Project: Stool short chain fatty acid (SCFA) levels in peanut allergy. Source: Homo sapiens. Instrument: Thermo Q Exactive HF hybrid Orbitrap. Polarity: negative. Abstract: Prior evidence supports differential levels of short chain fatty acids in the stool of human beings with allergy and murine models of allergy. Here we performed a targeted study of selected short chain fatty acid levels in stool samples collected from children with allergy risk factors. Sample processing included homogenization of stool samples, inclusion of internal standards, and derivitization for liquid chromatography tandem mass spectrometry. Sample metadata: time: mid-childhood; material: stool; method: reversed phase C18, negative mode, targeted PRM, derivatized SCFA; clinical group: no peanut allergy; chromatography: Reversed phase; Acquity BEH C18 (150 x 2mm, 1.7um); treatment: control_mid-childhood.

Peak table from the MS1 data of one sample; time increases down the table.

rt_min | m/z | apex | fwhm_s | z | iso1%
7.14 | 168.9195 | 5.3e3 | 12 | - | -
7.15 | 394.1987 | 1.1e4 | 3 | - | -
7.15 | 207.9185 | 1.0e4 | 49 | - | -
7.15 | 316.9064 | 7.4e3 | 33 | - | -
7.15 | 323.9385 | 5.9e3 | 23 | - | -
7.15 | 268.8687 | 5.0e3 | 3 | - | -
7.15 | 227.0924 | 1.7e4 | 23 | - | -
7.15 | 307.8908 | 1.5e4 | 66 | - | -
7.15 | 332.9325 | 5.2e3 | 8 | - | -
7.16 | 362.1477 | 9.5e3 | 3 | - | -
7.16 | 340.0611 | 1.4e4 | 5 | - | -
7.16 | 180.9290 | 1.2e4 | 24 | - | -
7.16 | 351.1315 | 7.1e3 | 2 | - | -
7.16 | 382.9120 | 4.8e3 | 10 | - | -
7.17 | 411.8552 | 5.8e3 | 43 | - | -
7.18 | 190.8879 | 8.2e3 | 37 | - | -
7.18 | 186.9334 | 6.1e3 | 49 | - | -
7.18 | 355.8557 | 5.9e3 | 4 | - | -
7.18 | 171.0193 | 5.8e3 | 10 | - | -
7.18 | 196.9434 | 5.5e3 | 10 | - | -
7.19 | 199.8990 | 1.1e4 | 3 | - | -
7.19 | 365.8894 | 1.1e4 | 4 | - | -
7.19 | 177.9516 | 4.8e3 | 15 | - | -
7.19 | 180.0409 | 2.5e4 | 3 | - | -
7.19 | 477.0647 | 2.1e4 | 3 | 1 | 18
7.19 | 342.0867 | 1.2e4 | 3 | - | -
7.19 | 486.0123 | 5.8e3 | 3 | - | -
7.19 | 426.0676 | 5.4e3 | 2 | - | -
7.19 | 287.9130 | 5.0e3 | 26 | - | -
7.20 | 404.0854 | 2.4e4 | 3 | 1 | 24
7.20 | 455.0828 | 2.4e4 | 3 | 1 | 22
7.20 | 471.0476 | 1.2e4 | 3 | - | -
7.20 | 328.8949 | 8.3e3 | 14 | - | -
7.20 | 166.0138 | 6.4e3 | 6 | - | -
7.20 | 215.0096 | 2.3e4 | 5 | - | -
7.20 | 228.9027 | 1.0e4 | 62 | - | -
7.20 | 185.0062 | 5.5e3 | 5 | - | -
7.20 | 356.9244 | 4.9e3 | 9 | - | -
7.21 | 399.0484 | 1.0e4 | 3 | - | -
7.21 | 172.9291 | 5.5e3 | 12 | - | -
